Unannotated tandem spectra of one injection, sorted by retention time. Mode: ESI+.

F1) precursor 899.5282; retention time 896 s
[195.0360,999]; [116.9681,892]; [237.0826,853]; [134.9785,80]; [152.9892,34]; [184.0731,32]; [238.0863,31]

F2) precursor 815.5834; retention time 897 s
[184.0732,999]; [185.0768,216]; [86.0970,197]; [153.1385,127]; [124.9999,108]; [186.0776,99]; [60.0816,43]; [87.1002,36]

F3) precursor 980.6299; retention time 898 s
[184.0732,999]; [786.5999,280]; [86.0970,154]; [124.9999,94]; [787.6036,59]; [185.0768,22]

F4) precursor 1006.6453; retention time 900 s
[184.0732,999]; [812.6157,299]; [86.0970,161]; [124.9999,99]; [813.6188,58]

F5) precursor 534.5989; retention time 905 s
[534.5967,999]; [282.3152,29]; [69.0706,22]; [284.3310,22]; [57.0707,15]; [71.0862,14]; [83.0860,13]; [55.0551,10]; [85.1015,10]; [278.2848,9]

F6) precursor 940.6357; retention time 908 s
[184.0732,999]; [746.6053,247]; [86.0970,155]; [124.9999,80]; [747.6077,40]; [185.0765,21]

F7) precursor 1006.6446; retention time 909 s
[184.0732,999]; [812.6152,304]; [86.0969,166]; [124.9998,98]; [813.6177,40]; [185.0769,24]

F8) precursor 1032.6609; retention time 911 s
[184.0731,999]; [838.6307,323]; [86.0970,169]; [124.9999,101]; [839.6343,61]

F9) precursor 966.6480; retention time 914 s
[184.0732,999]; [772.6198,258]; [86.0970,145]; [124.9998,92]; [773.6235,50]; [185.0766,28]

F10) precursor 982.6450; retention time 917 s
[184.0731,999]; [788.6154,283]; [86.0969,150]; [124.9998,93]; [789.6182,55]; [185.0767,21]

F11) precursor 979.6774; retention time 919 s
[184.0733,999]; [785.6530,155]; [86.0970,149]; [124.9999,89]; [786.6671,29]

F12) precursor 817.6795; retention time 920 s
[184.0732,999]; [86.0969,188]; [185.0768,174]; [124.9999,105]; [186.0776,85]; [60.0816,42]; [87.1003,29]

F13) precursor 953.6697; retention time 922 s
[184.0732,999]; [759.6376,152]; [86.0970,143]; [124.9999,88]; [760.6421,28]

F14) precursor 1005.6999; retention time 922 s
[184.0732,999]; [811.6689,164]; [86.0970,146]; [124.9999,91]; [812.6725,35]

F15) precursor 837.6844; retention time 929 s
[184.0731,999]; [86.0969,214]; [146.9816,100]; [124.9998,97]; [60.0815,33]; [185.0765,22]

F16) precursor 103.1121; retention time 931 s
[61.0292,999]; [53.0031,408]; [74.0971,192]; [60.0452,191]; [60.0532,115]; [59.0499,102]; [58.0660,92]; [92.0216,54]; [72.0815,45]; [67.9899,44]

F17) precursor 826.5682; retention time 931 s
[184.0732,999]; [195.0360,754]; [116.9681,619]; [86.0970,180]; [632.5377,139]; [185.0768,115]; [124.9999,107]; [60.0816,39]; [334.2504,31]; [352.2606,25]

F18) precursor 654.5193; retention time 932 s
[654.5192,999]; [618.5430,580]; [320.2558,122]; [619.5468,114]; [280.2633,75]; [298.2751,61]; [242.2480,44]; [596.5599,26]; [316.2844,25]; [356.2324,22]

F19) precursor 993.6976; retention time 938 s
[184.0731,999]; [799.6677,174]; [86.0970,144]; [124.9999,97]; [800.6727,38]

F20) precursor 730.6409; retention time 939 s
[536.6125,999]; [184.0732,144]; [537.6157,140]; [284.3311,41]; [57.0706,25]; [71.0862,21]

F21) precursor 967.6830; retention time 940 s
[184.0731,999]; [773.6513,164]; [86.0969,146]; [124.9998,94]; [774.6528,31]

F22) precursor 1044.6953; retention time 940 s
[184.0732,999]; [850.6674,300]; [86.0970,159]; [124.9999,101]; [851.6708,56]; [185.0768,21]

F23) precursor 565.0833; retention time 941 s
[195.0360,999]; [371.0544,659]; [116.9682,597]; [282.2788,166]; [310.3097,140]; [329.0063,108]; [268.9500,78]; [89.0601,73]; [310.9971,71]; [372.0582,46]

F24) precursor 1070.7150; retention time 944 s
[184.0732,999]; [876.6830,320]; [86.0970,167]; [124.9999,98]; [877.6869,56]; [104.1072,20]

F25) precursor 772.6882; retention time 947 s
[536.6125,999]; [184.0732,436]; [537.6158,146]; [195.0361,132]; [237.0827,120]; [116.9681,115]; [86.0970,67]; [124.9999,41]; [284.3304,41]

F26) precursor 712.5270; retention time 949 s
[712.5243,999]; [676.5477,342]; [378.2608,60]; [677.5499,48]; [658.5375,28]; [95.0860,26]; [450.3182,25]; [152.0319,21]; [420.3065,16]; [81.0705,15]

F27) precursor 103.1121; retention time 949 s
[61.0292,999]; [53.0031,239]; [74.0973,211]; [60.0450,169]; [92.0224,152]; [59.0499,144]; [58.0659,67]; [60.0532,60]; [60.0816,43]; [72.0812,36]

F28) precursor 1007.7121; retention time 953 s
[184.0731,999]; [813.6833,175]; [86.0969,149]; [124.9999,92]; [814.6863,35]

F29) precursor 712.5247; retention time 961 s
[712.5239,999]; [676.5472,528]; [677.5494,88]; [378.2607,62]; [95.0859,22]; [395.2562,22]; [67.0549,18]; [396.2599,18]; [81.0704,17]; [450.3196,16]

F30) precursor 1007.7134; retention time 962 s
[184.0732,999]; [813.6835,176]; [86.0970,139]; [124.9999,99]; [814.6879,33]

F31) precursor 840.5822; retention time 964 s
[195.0359,999]; [116.9681,825]; [184.0731,448]; [646.5527,298]; [86.0969,91]; [647.5566,47]; [348.2655,46]; [316.2393,45]; [124.9999,44]; [74.0606,39]

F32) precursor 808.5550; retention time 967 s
[195.0360,999]; [116.9682,682]; [614.5269,105]; [184.0733,78]; [86.0970,28]; [334.2500,28]; [134.9786,26]; [60.0452,22]; [146.9818,21]

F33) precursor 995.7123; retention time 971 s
[184.0731,999]; [801.6830,175]; [86.0969,148]; [124.9998,97]; [802.6860,39]

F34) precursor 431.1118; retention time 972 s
[195.0359,999]; [116.9681,935]; [237.0826,736]; [134.9789,70]; [152.9889,46]; [92.0192,34]

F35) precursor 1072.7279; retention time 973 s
[184.0731,999]; [878.6982,309]; [86.0969,169]; [124.9998,101]; [879.7018,74]

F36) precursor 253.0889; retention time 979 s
[59.0612,999]; [116.9682,489]; [195.0360,441]; [108.9268,410]; [168.9838,359]; [132.9631,119]; [126.9369,67]; [193.0025,54]; [150.9557,46]; [211.0311,36]

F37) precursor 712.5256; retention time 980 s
[676.5477,999]; [712.5247,750]; [356.2793,318]; [118.0475,276]; [338.2685,242]; [86.0221,222]; [342.2636,218]; [263.2364,217]; [654.5655,206]; [677.5506,153]

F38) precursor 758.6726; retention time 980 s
[564.6437,999]; [565.6471,181]; [184.0732,109]; [339.2889,29]; [57.0707,22]

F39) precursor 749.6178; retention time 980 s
[60.0816,999]; [59.0612,403]; [672.5323,165]; [392.2557,150]; [100.1126,45]; [118.0502,36]; [184.0732,31]; [95.0857,31]; [76.0400,31]; [673.5392,30]

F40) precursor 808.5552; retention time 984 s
[195.0360,999]; [116.9682,710]; [614.5269,268]; [316.2403,110]; [334.2505,70]; [184.0733,61]; [615.5305,42]; [134.9785,26]; [152.9894,24]; [92.0212,20]

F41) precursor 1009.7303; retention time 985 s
[184.0732,999]; [815.6995,185]; [86.0970,150]; [124.9999,94]; [816.7021,31]

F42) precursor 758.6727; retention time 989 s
[564.6441,999]; [184.0733,510]; [565.6476,173]; [86.0970,84]; [124.9999,46]; [57.0707,21]; [60.0816,20]

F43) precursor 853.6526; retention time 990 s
[184.0733,999]; [86.0970,304]; [853.6572,188]; [162.9555,113]; [124.9999,100]; [794.5826,61]; [185.0771,44]; [60.0816,37]; [71.0737,27]; [81.0705,22]

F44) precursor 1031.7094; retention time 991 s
[837.6814,999]; [654.6153,643]; [778.6073,213]; [146.9817,205]; [838.6830,202]; [86.0970,201]; [282.2791,167]; [310.3102,106]; [655.6193,90]; [308.2951,80]

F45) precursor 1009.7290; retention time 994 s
[184.0731,999]; [815.6989,183]; [86.0969,147]; [124.9998,89]; [816.7020,37]

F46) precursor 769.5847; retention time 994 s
[128.0706,999]; [471.2982,685]; [141.0656,129]; [60.0816,112]; [489.3093,105]; [184.0731,96]; [769.5809,72]; [472.3019,58]; [299.2145,47]; [70.0657,38]

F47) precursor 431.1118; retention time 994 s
[116.9681,999]; [195.0359,974]; [237.0826,831]; [134.9784,76]; [152.9888,45]; [238.0863,28]; [165.0914,26]

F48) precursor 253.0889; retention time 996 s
[59.0612,999]; [116.9682,452]; [195.0361,421]; [108.9268,347]; [168.9839,293]; [132.9629,112]; [126.9369,66]; [211.0315,30]; [92.0198,28]; [150.9563,27]

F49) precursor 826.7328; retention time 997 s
[590.6589,999]; [195.0359,496]; [184.0731,396]; [116.9681,368]; [591.6626,197]; [237.0826,125]; [86.0969,63]; [124.9999,38]; [69.0705,29]; [340.3938,26]

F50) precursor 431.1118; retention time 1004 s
[195.0360,999]; [116.9682,990]; [237.0827,840]; [134.9787,81]; [152.9891,37]

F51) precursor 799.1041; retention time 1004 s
[217.0178,999]; [411.0466,236]; [184.0733,202]; [86.0969,31]; [92.0206,23]; [218.0216,21]

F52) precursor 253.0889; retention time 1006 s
[59.0612,999]; [108.9268,508]; [116.9682,504]; [195.0360,427]; [168.9839,379]; [132.9630,150]; [126.9371,110]; [150.9559,39]; [211.0312,36]; [150.9733,31]

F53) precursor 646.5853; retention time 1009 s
[646.5898,999]; [124.0482,591]; [264.2683,129]; [265.2719,95]; [110.0327,57]; [83.0222,53]; [266.2845,44]; [96.0299,39]; [100.1127,38]; [362.3128,37]

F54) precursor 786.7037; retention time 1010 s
[184.0732,999]; [592.6750,611]; [86.0970,162]; [124.9999,94]; [593.6782,93]; [339.2896,37]; [88.0398,37]; [60.0815,33]; [144.1020,31]; [81.0706,30]

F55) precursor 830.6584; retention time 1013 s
[195.0360,999]; [116.9682,656]; [184.0732,534]; [593.6785,255]; [86.0970,84]; [594.6816,84]; [592.6751,51]; [124.9999,51]; [237.0827,30]; [196.0396,27]

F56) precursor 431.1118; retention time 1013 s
[116.9682,999]; [195.0361,966]; [237.0828,829]; [134.9786,51]; [196.0396,40]; [165.0911,38]; [238.0858,37]; [237.1071,22]

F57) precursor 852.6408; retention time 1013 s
[658.6100,999]; [217.0178,636]; [659.6141,185]; [184.0733,125]; [86.0969,49]; [95.0860,30]; [81.0706,26]; [67.0550,22]; [60.0816,21]

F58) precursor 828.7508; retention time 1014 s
[592.6749,999]; [195.0359,174]; [593.6781,172]; [116.9681,158]; [237.0827,142]; [184.0732,95]; [284.3310,28]; [340.3934,25]; [71.0862,22]

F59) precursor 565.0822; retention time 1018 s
[195.0360,999]; [371.0540,692]; [116.9682,567]; [329.0069,112]; [268.9495,72]; [310.9965,61]; [118.9838,40]; [159.0149,31]; [184.8558,28]; [353.0429,28]

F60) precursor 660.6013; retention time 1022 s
[660.6010,999]; [124.0482,763]; [110.0327,71]; [83.0221,60]; [362.3136,52]; [96.0298,50]; [293.3030,39]; [292.2990,35]; [264.2680,31]; [95.0221,28]

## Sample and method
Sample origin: Homo sapiens
Acquired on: Q-Exactive MS
Study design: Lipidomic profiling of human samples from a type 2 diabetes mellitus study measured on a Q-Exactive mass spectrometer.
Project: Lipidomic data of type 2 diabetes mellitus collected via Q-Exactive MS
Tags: metabolomics
